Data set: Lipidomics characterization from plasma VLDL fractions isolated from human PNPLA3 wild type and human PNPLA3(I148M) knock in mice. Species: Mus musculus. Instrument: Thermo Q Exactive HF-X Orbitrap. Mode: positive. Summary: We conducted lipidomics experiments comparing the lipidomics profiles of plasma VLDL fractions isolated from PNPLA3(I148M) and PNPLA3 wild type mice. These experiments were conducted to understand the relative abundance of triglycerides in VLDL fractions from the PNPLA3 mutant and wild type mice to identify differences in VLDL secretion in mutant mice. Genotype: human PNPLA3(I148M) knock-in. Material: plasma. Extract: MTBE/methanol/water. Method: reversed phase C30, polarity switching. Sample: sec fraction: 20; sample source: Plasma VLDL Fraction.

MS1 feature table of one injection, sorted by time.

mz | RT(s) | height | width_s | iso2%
329.1569 | 1081 | 1.1e5 | 22 | -
503.4937 | 1082 | 1.5e5 | 99 | -
381.3404 | 1082 | 1.3e5 | 25 | -
335.2554 | 1082 | 1.2e5 | 11 | -
353.2297 | 1082 | 1.1e5 | 9 | -
204.1240 | 1082 | 1.1e5 | 15 | -
267.1930 | 1082 | 1.3e5 | 10 | -
302.2336 | 1082 | 1.3e5 | 19 | -
814.7150 | 1083 | 1.3e5 | 7 | -
413.3237 | 1083 | 1.2e5 | 26 | -
487.3610 | 1083 | 1.2e5 | 5 | -
541.4513 | 1084 | 1.3e5 | 9 | -
335.2191 | 1085 | 1.4e5 | 22 | -
321.2643 | 1085 | 1.3e5 | 20 | -
240.1899 | 1085 | 1.3e5 | 69 | -
238.1661 | 1085 | 1.2e5 | 11 | -
1071.9394 | 1085 | 1.1e5 | 4 | -
378.3210 | 1086 | 1.4e5 | 9 | -
360.3236 | 1086 | 1.3e5 | 8 | -
261.2424 | 1087 | 1.5e5 | 9 | -
278.1600 | 1087 | 1.4e5 | 19 | -
668.6180 | 1087 | 1.3e5 | 11 | -
216.1595 | 1087 | 1.0e5 | 4 | -
714.6883 | 1089 | 2.7e5 | 7 | -
233.1536 | 1089 | 1.4e5 | 7 | -
719.6454 | 1089 | 3.9e5 | 10 | -
697.6610 | 1089 | 2.0e5 | 4 | -
224.8986 | 1089 | 1.2e5 | 23 | -
248.1868 | 1089 | 1.1e5 | 26 | -
204.1240 | 1089 | 1.1e5 | 12 | -
215.1755 | 1090 | 1.3e5 | 22 | -
365.1924 | 1090 | 1.3e5 | 53 | -
337.1378 | 1090 | 1.2e5 | 13 | -
211.0927 | 1090 | 1.2e5 | 17 | -
335.9782 | 1090 | 1.1e5 | 6 | -
562.5756 | 1090 | 1.0e5 | 16 | -
622.6136 | 1091 | 2.3e5 | 5 | -
340.3323 | 1091 | 1.5e5 | 36 | -
281.2335 | 1091 | 1.3e5 | 10 | -
265.1324 | 1091 | 1.3e5 | 14 | -
432.2384 | 1091 | 1.1e5 | 9 | -
716.5521 | 1091 | 1.1e5 | 7 | -
366.1392 | 1091 | 1.0e5 | 6 | -
281.1598 | 1092 | 1.3e5 | 12 | -
291.2537 | 1093 | 1.6e5 | 25 | -
341.1117 | 1093 | 1.4e5 | 15 | -
251.2230 | 1093 | 1.1e5 | 32 | -
533.5410 | 1094 | 4.1e5 | 136 | -
243.0194 | 1094 | 1.1e5 | 8 | -
381.1495 | 1095 | 1.6e5 | 77 | -
279.1574 | 1095 | 1.5e5 | 19 | -
343.2457 | 1095 | 1.3e5 | 13 | -
661.6612 | 1095 | 1.3e5 | 11 | -
245.1720 | 1095 | 1.3e5 | 26 | -
264.1812 | 1095 | 1.0e5 | 11 | -
212.1757 | 1096 | 1.2e5 | 26 | -
329.2445 | 1096 | 1.2e5 | 9 | -
228.1456 | 1096 | 1.1e5 | 36 | -
429.3188 | 1096 | 1.7e5 | 31 | -
261.1962 | 1096 | 1.4e5 | 28 | -
373.1833 | 1096 | 1.1e5 | 8 | -
961.8319 | 1096 | 1.1e5 | 11 | -
534.5443 | 1097 | 1.7e5 | 135 | -
278.2691 | 1097 | 1.5e5 | 7 | -
668.6168 | 1097 | 1.4e5 | 6 | -
207.1492 | 1097 | 1.3e5 | 68 | -
759.6736 | 1097 | 1.2e5 | 26 | -
241.0696 | 1098 | 1.5e5 | 26 | -
740.5784 | 1098 | 1.3e5 | 21 | -
267.1930 | 1098 | 1.1e5 | 5 | -
744.6732 | 1099 | 1.6e5 | 29 | -
203.1503 | 1099 | 1.2e5 | 9 | -
267.1436 | 1099 | 1.2e5 | 11 | -
496.3849 | 1100 | 1.5e5 | 23 | -
244.1405 | 1100 | 1.5e5 | 245 | -
263.1865 | 1100 | 1.3e5 | 14 | -
341.1570 | 1100 | 1.3e5 | 18 | -
785.6878 | 1100 | 1.3e5 | 13 | -
278.1601 | 1100 | 1.2e5 | 25 | -
339.2139 | 1100 | 1.1e5 | 17 | -
578.5707 | 1100 | 1.1e5 | 5 | -
271.1765 | 1100 | 1.1e5 | 10 | -
329.1933 | 1102 | 2.4e5 | 212 | -
261.2423 | 1102 | 1.2e5 | 9 | -
228.1170 | 1102 | 1.1e5 | 12 | -
413.3238 | 1103 | 1.2e5 | 7 | -
466.3746 | 1103 | 1.0e5 | 7 | -
381.3405 | 1104 | 1.4e5 | 14 | -
499.4035 | 1104 | 1.0e5 | 5 | -
531.5253 | 1104 | 1.1e5 | 13 | -
360.3236 | 1104 | 1.0e5 | 9 | -
606.6020 | 1105 | 1.3e5 | 37 | -
293.1969 | 1105 | 1.3e5 | 32 | -
272.1856 | 1105 | 1.3e5 | 13 | -
273.1560 | 1105 | 1.2e5 | 13 | -
430.3643 | 1105 | 1.1e5 | 11 | -
230.1751 | 1106 | 1.4e5 | 25 | -
201.1234 | 1106 | 1.2e5 | 12 | -
302.2336 | 1106 | 1.1e5 | 7 | -
289.1166 | 1106 | 1.1e5 | 7 | -
522.5081 | 1106 | 1.0e5 | 11 | -
267.1928 | 1107 | 1.0e5 | 18 | -
245.1607 | 1107 | 1.0e5 | 6 | -
1012.9245 | 1108 | 2.3e5 | 7 | -
1011.9181 | 1108 | 2.2e5 | 6 | -
341.2299 | 1108 | 1.4e5 | 12 | -
1026.9300 | 1109 | 3.7e5 | 6 | -
1052.9479 | 1109 | 2.3e5 | 6 | -
513.4197 | 1110 | 1.6e5 | 88 | -
293.2086 | 1110 | 1.5e5 | 82 | -
220.9346 | 1110 | 1.5e5 | 70 | -
217.1197 | 1110 | 1.2e5 | 19 | -
557.4458 | 1110 | 1.1e5 | 13 | -
265.1324 | 1111 | 1.9e5 | 15 | -
331.2092 | 1111 | 1.4e5 | 30 | -
224.8997 | 1111 | 1.3e5 | 52 | -
263.1865 | 1111 | 1.2e5 | 8 | -
215.1754 | 1111 | 1.4e5 | 11 | -
279.1573 | 1111 | 1.3e5 | 10 | -
277.2020 | 1111 | 1.2e5 | 9 | -
288.1301 | 1111 | 1.1e5 | 10 | -
605.5995 | 1112 | 2.6e5 | 157 | -
364.3053 | 1112 | 1.5e5 | 11 | -
496.3851 | 1112 | 1.3e5 | 11 | -
281.2335 | 1112 | 1.2e5 | 11 | -
661.6609 | 1112 | 1.2e5 | 4 | -
225.2072 | 1112 | 1.2e5 | 6 | -
274.2015 | 1112 | 1.1e5 | 7 | -
309.1672 | 1113 | 1.4e5 | 11 | -
264.1809 | 1113 | 1.2e5 | 8 | -
373.1833 | 1113 | 1.2e5 | 8 | -
305.1570 | 1113 | 1.2e5 | 10 | -
499.4042 | 1113 | 1.1e5 | 5 | -
281.1600 | 1113 | 1.1e5 | 4 | -
668.6177 | 1114 | 1.2e5 | 7 | -
510.4028 | 1114 | 1.1e5 | 11 | -
333.2395 | 1114 | 1.1e5 | 10 | -
339.2140 | 1115 | 1.4e5 | 5 | -
315.1224 | 1115 | 1.4e5 | 40 | -
341.1569 | 1115 | 1.3e5 | 15 | -
229.1047 | 1116 | 1.5e5 | 44 | -
329.1570 | 1116 | 1.2e5 | 17 | -
215.1390 | 1117 | 1.1e5 | 19 | -
536.5227 | 1117 | 1.1e5 | 13 | -
665.5994 | 1118 | 2.1e5 | 120 | -
392.2878 | 1118 | 1.4e5 | 32 | -
262.1131 | 1118 | 1.3e5 | 53 | -
278.2690 | 1118 | 1.0e5 | 7 | -
637.6249 | 1118 | 1.5e5 | 271 | -
309.1673 | 1118 | 1.3e5 | 11 | -
341.1116 | 1118 | 1.1e5 | 16 | -
421.3519 | 1120 | 1.7e5 | 96 | -
1017.8938 | 1120 | 1.6e5 | 6 | -
212.1757 | 1120 | 1.3e5 | 28 | -
229.1913 | 1120 | 1.2e5 | 12 | -
218.1080 | 1120 | 1.1e5 | 35 | -
785.6880 | 1120 | 1.0e5 | 14 | -
275.1466 | 1121 | 1.4e5 | 10 | -
365.1923 | 1121 | 1.3e5 | 24 | -
617.6351 | 1121 | 1.2e5 | 11 | -
245.1361 | 1121 | 1.1e5 | 12 | -
337.1605 | 1121 | 1.1e5 | 8 | -
241.0696 | 1122 | 1.4e5 | 21 | -
265.0035 | 1123 | 1.5e5 | 29 | -
497.4247 | 1123 | 1.4e5 | 6 | -
294.2277 | 1123 | 1.2e5 | 11 | -
217.1197 | 1123 | 1.0e5 | 5 | -
429.3186 | 1124 | 1.3e5 | 24 | -
272.1855 | 1124 | 1.2e5 | 23 | -
335.2190 | 1125 | 1.4e5 | 75 | -
209.1648 | 1125 | 1.4e5 | 33 | -
522.5079 | 1125 | 1.1e5 | 11 | -
216.1594 | 1125 | 1.0e5 | 11 | -
213.0869 | 1125 | 2.4e5 | 446 | -
384.3472 | 1125 | 1.6e5 | 85 | -
282.1175 | 1125 | 1.3e5 | 21 | -
251.1253 | 1125 | 1.2e5 | 18 | -
222.1347 | 1126 | 1.4e5 | 28 | -
355.2454 | 1126 | 1.3e5 | 11 | -
261.1961 | 1127 | 1.4e5 | 24 | -
278.1601 | 1127 | 1.1e5 | 11 | -
647.5593 | 1128 | 1.8e5 | 4 | -
353.2295 | 1128 | 1.2e5 | 12 | -
770.6904 | 1129 | 1.7e5 | 55 | -
291.2538 | 1129 | 1.6e5 | 57 | -
337.1378 | 1129 | 1.6e5 | 42 | -
606.6020 | 1129 | 1.2e5 | 17 | -
483.2719 | 1129 | 1.1e5 | 25 | -
679.6353 | 1130 | 1.4e5 | 16 | -
258.1561 | 1130 | 1.3e5 | 47 | -
235.1915 | 1130 | 1.3e5 | 89 | -
531.5254 | 1130 | 1.2e5 | 12 | -
1071.9390 | 1130 | 1.1e5 | 9 | -
353.1933 | 1130 | 1.1e5 | 9 | -
264.1810 | 1131 | 1.5e5 | 54 | -
265.1324 | 1131 | 1.4e5 | 10 | -
240.1530 | 1131 | 1.4e5 | 42 | -
279.1575 | 1131 | 1.1e5 | 13 | -
321.2035 | 1131 | 1.1e5 | 7 | -
364.3054 | 1132 | 1.2e5 | 18 | -
256.1908 | 1132 | 1.0e5 | 7 | -
271.1764 | 1133 | 1.3e5 | 35 | -
299.2193 | 1133 | 1.3e5 | 13 | -
293.2086 | 1133 | 1.4e5 | 33 | -
343.2457 | 1133 | 1.3e5 | 16 | -
201.1234 | 1133 | 1.3e5 | 15 | -
365.1927 | 1133 | 1.2e5 | 17 | -
432.2378 | 1133 | 1.1e5 | 7 | -
252.1448 | 1134 | 1.8e5 | 407 | -
339.2503 | 1134 | 1.1e5 | 4 | -
647.6279 | 1135 | 1.7e5 | 13 | -
340.3322 | 1135 | 1.5e5 | 19 | -
320.2557 | 1135 | 1.4e5 | 33 | -
228.1456 | 1135 | 1.3e5 | 24 | -
216.1594 | 1135 | 1.2e5 | 8 | -
311.1445 | 1136 | 1.5e5 | 48 | -
230.1238 | 1137 | 3.8e5 | 382 | -
315.1774 | 1137 | 3.3e5 | 351 | -
801.4946 | 1138 | 1.8e5 | 20 | -
760.8640 | 1138 | 1.6e5 | 4 | -
496.3848 | 1138 | 1.4e5 | 23 | -
353.2296 | 1138 | 1.3e5 | 19 | -
392.2878 | 1138 | 1.3e5 | 7 | -
814.7146 | 1139 | 1.6e5 | 13 | -
746.6616 | 1139 | 1.3e5 | 18 | -
497.4246 | 1139 | 1.2e5 | 12 | -
294.2278 | 1139 | 1.2e5 | 7 | -
531.5251 | 1139 | 1.1e5 | 4 | -
328.2539 | 1140 | 4.9e5 | 293 | -
740.5784 | 1140 | 1.4e5 | 33 | -
204.1240 | 1140 | 1.4e5 | 12 | -
329.1569 | 1140 | 1.1e5 | 14 | -
341.1116 | 1140 | 1.3e5 | 14 | -
216.1456 | 1140 | 1.3e5 | 18 | -
293.1721 | 1140 | 1.2e5 | 14 | -
725.6882 | 1140 | 1.1e5 | 8 | -
369.2977 | 1141 | 2.2e5 | 196 | -
339.1775 | 1141 | 2.1e5 | 305 | -
748.5217 | 1141 | 1.8e5 | 76 | -
266.1475 | 1141 | 1.5e5 | 31 | -
592.5675 | 1141 | 1.4e5 | 39 | -
333.2396 | 1141 | 1.4e5 | 25 | -
203.1504 | 1141 | 1.3e5 | 9 | -
267.1436 | 1141 | 1.3e5 | 11 | -
281.1598 | 1142 | 1.6e5 | 20 | -
215.1755 | 1142 | 1.5e5 | 71 | -
337.1602 | 1142 | 1.3e5 | 5 | -
240.1530 | 1142 | 1.2e5 | 15 | -
321.2037 | 1142 | 1.1e5 | 9 | -
562.5756 | 1143 | 1.5e5 | 85 | -
293.1968 | 1143 | 1.2e5 | 25 | -
274.2015 | 1143 | 1.2e5 | 18 | -
248.1119 | 1143 | 1.1e5 | 5 | -
218.1081 | 1144 | 1.4e5 | 13 | -
373.1831 | 1144 | 1.4e5 | 21 | -
210.0851 | 1144 | 1.3e5 | 11 | -
378.3211 | 1144 | 1.3e5 | 6 | -
801.4944 | 1144 | 1.2e5 | 5 | -
785.6875 | 1144 | 1.1e5 | 9 | -
229.1913 | 1144 | 1.1e5 | 8 | -
549.5367 | 1144 | 1.1e5 | 10 | -
251.2229 | 1145 | 1.3e5 | 7 | -
211.1440 | 1145 | 1.2e5 | 7 | -
235.1914 | 1145 | 1.1e5 | 5 | -
650.6445 | 1146 | 2.5e5 | 5 | -
661.6611 | 1146 | 1.4e5 | 33 | -
295.2241 | 1146 | 1.3e5 | 26 | -
270.1558 | 1146 | 1.3e5 | 29 | -
430.3642 | 1146 | 1.2e5 | 18 | -
940.7399 | 1147 | 3.5e5 | 6 | -
240.1899 | 1147 | 1.2e5 | 18 | -
219.1239 | 1147 | 1.1e5 | 11 | -
354.2851 | 1147 | 1.1e5 | 17 | -
665.5991 | 1148 | 1.5e5 | 12 | -
420.3317 | 1148 | 1.3e5 | 30 | -
357.1519 | 1148 | 1.2e5 | 9 | -
722.5891 | 1149 | 4.1e5 | 123 | -
409.3120 | 1149 | 3.0e5 | 193 | -
990.7546 | 1149 | 1.9e5 | 4 | -
339.2138 | 1149 | 1.6e5 | 33 | -
213.1710 | 1150 | 1.9e5 | 411 | -
209.1648 | 1150 | 1.5e5 | 20 | -
309.1673 | 1150 | 1.3e5 | 9 | -
995.9119 | 1151 | 2.5e5 | 8 | -
263.1865 | 1151 | 1.4e5 | 27 | -
289.1165 | 1151 | 1.2e5 | 11 | -
419.3151 | 1151 | 1.1e5 | 9 | -
1017.8938 | 1152 | 2.9e5 | 8 | -
228.1456 | 1152 | 1.3e5 | 18 | -
723.5176 | 1152 | 1.3e5 | 12 | -
230.1751 | 1152 | 1.2e5 | 11 | -
335.9782 | 1152 | 1.2e5 | 13 | -
295.0900 | 1152 | 1.1e5 | 4 | -
240.1080 | 1153 | 1.3e5 | 24 | -
360.3237 | 1154 | 1.9e5 | 53 | -
864.7085 | 1154 | 1.4e5 | 5 | -
277.2020 | 1154 | 1.3e5 | 47 | -
265.0034 | 1154 | 1.3e5 | 24 | -
211.1693 | 1154 | 1.2e5 | 7 | -
381.3404 | 1155 | 1.5e5 | 27 | -
210.0851 | 1155 | 1.5e5 | 41 | -
591.5649 | 1156 | 3.3e5 | 120 | -
812.6560 | 1156 | 1.7e5 | 4 | -
266.1475 | 1156 | 1.5e5 | 19 | -
235.1915 | 1156 | 1.5e5 | 11 | -
251.1251 | 1156 | 1.3e5 | 5 | -
413.3237 | 1156 | 1.2e5 | 19 | -
725.6882 | 1156 | 1.2e5 | 18 | -
225.2073 | 1156 | 1.1e5 | 10 | -
407.3345 | 1157 | 1.5e5 | 6 | -
207.1492 | 1157 | 1.2e5 | 8 | -
817.6122 | 1157 | 1.0e5 | 3 | -
791.6893 | 1157 | 1.0e5 | 6 | -
268.1397 | 1159 | 1.8e5 | 445 | -
244.1405 | 1159 | 1.6e5 | 74 | -
257.1359 | 1159 | 1.6e5 | 415 | -
261.2424 | 1159 | 1.5e5 | 31 | -
785.6881 | 1159 | 1.3e5 | 8 | -
245.1360 | 1159 | 1.1e5 | 17 | -
647.6270 | 1160 | 1.3e5 | 11 | -
740.5777 | 1161 | 1.8e5 | 15 | -
222.1348 | 1161 | 1.4e5 | 16 | -
680.5788 | 1162 | 3.2e5 | 141 | -
265.1324 | 1162 | 1.5e5 | 14 | -
218.1080 | 1162 | 1.3e5 | 11 | -
971.7109 | 1162 | 2.9e5 | 6 | -
287.1466 | 1162 | 2.0e5 | 110 | -
262.1131 | 1162 | 1.5e5 | 22 | -
339.2140 | 1162 | 1.1e5 | 6 | -
890.7238 | 1163 | 1.9e5 | 9 | -
286.2375 | 1163 | 1.5e5 | 62 | -
210.0985 | 1163 | 1.4e5 | 21 | -
207.1492 | 1163 | 1.3e5 | 4 | -
561.5722 | 1164 | 3.5e5 | 92 | -
231.1201 | 1164 | 2.1e5 | 276 | -
1016.7703 | 1164 | 2.0e5 | 3 | -
766.7174 | 1164 | 1.6e5 | 20 | -
453.3982 | 1164 | 1.6e5 | 26 | -
921.6948 | 1164 | 1.5e5 | 7 | -
746.6618 | 1164 | 1.3e5 | 11 | -
353.1933 | 1164 | 1.2e5 | 18 | -
496.3847 | 1165 | 1.6e5 | 32 | -
381.3404 | 1165 | 1.4e5 | 10 | -
283.0700 | 1165 | 1.4e5 | 7 | -
343.1537 | 1165 | 1.3e5 | 12 | -
510.4034 | 1165 | 1.3e5 | 35 | -
364.3052 | 1165 | 1.3e5 | 18 | -
243.1815 | 1165 | 1.2e5 | 10 | -
477.4782 | 1166 | 1.6e5 | 84 | -
228.1456 | 1166 | 1.3e5 | 19 | -
216.1456 | 1166 | 1.2e5 | 9 | -
329.1568 | 1166 | 1.1e5 | 17 | -
444.3235 | 1166 | 1.1e5 | 9 | -
916.7398 | 1167 | 3.5e5 | 14 | -
311.2557 | 1167 | 1.9e5 | 213 | -
204.1595 | 1167 | 1.7e5 | 424 | -
275.1466 | 1167 | 1.5e5 | 14 | -
263.1866 | 1167 | 1.2e5 | 8 | -
305.1571 | 1167 | 1.2e5 | 8 | -
634.6334 | 1167 | 1.0e5 | 4 | -
840.7077 | 1168 | 2.0e5 | 6 | -
257.1144 | 1168 | 1.3e5 | 5 | -
323.2189 | 1168 | 1.2e5 | 37 | -
443.1830 | 1170 | 3.3e5 | 220 | -
302.2335 | 1170 | 1.1e5 | 6 | -
660.6096 | 1170 | 1.1e5 | 9 | -
325.1982 | 1171 | 2.0e5 | 418 | -
221.1012 | 1171 | 1.8e5 | 161 | -
240.1531 | 1171 | 1.5e5 | 10 | -
343.2457 | 1171 | 1.4e5 | 40 | -
333.2398 | 1171 | 1.3e5 | 11 | -
207.1492 | 1171 | 1.2e5 | 7 | -
751.6328 | 1172 | 1.8e5 | 61 | -
262.1132 | 1172 | 1.5e5 | 7 | -
320.2558 | 1172 | 1.3e5 | 18 | -
432.2383 | 1172 | 1.2e5 | 12 | -
263.1493 | 1173 | 2.0e5 | 156 | -
373.1832 | 1173 | 1.6e5 | 17 | -
341.1116 | 1174 | 1.4e5 | 26 | -
295.2242 | 1174 | 1.3e5 | 19 | -
258.1562 | 1174 | 1.3e5 | 18 | -
230.1752 | 1174 | 1.2e5 | 8 | -
349.2345 | 1174 | 1.2e5 | 11 | -
679.6352 | 1175 | 1.7e5 | 42 | -
335.2191 | 1175 | 1.4e5 | 9 | -
706.5945 | 1175 | 1.2e5 | 8 | -
997.7261 | 1176 | 4.2e5 | 6 | -
1013.7930 | 1176 | 2.2e5 | 6 | -
338.1079 | 1176 | 1.6e5 | 25 | -
453.3981 | 1176 | 1.4e5 | 27 | -
866.7238 | 1176 | 3.5e5 | 20 | -
744.6735 | 1176 | 1.8e5 | 51 | -
341.1570 | 1176 | 1.3e5 | 49 | -
672.5265 | 1176 | 1.3e5 | 29 | -
686.6565 | 1176 | 1.2e5 | 12 | -
215.1390 | 1176 | 1.2e5 | 11 | -
219.1449 | 1177 | 2.4e5 | 220 | -
407.3348 | 1177 | 1.7e5 | 22 | -
265.0035 | 1177 | 1.7e5 | 7 | -
429.3188 | 1177 | 1.5e5 | 46 | -
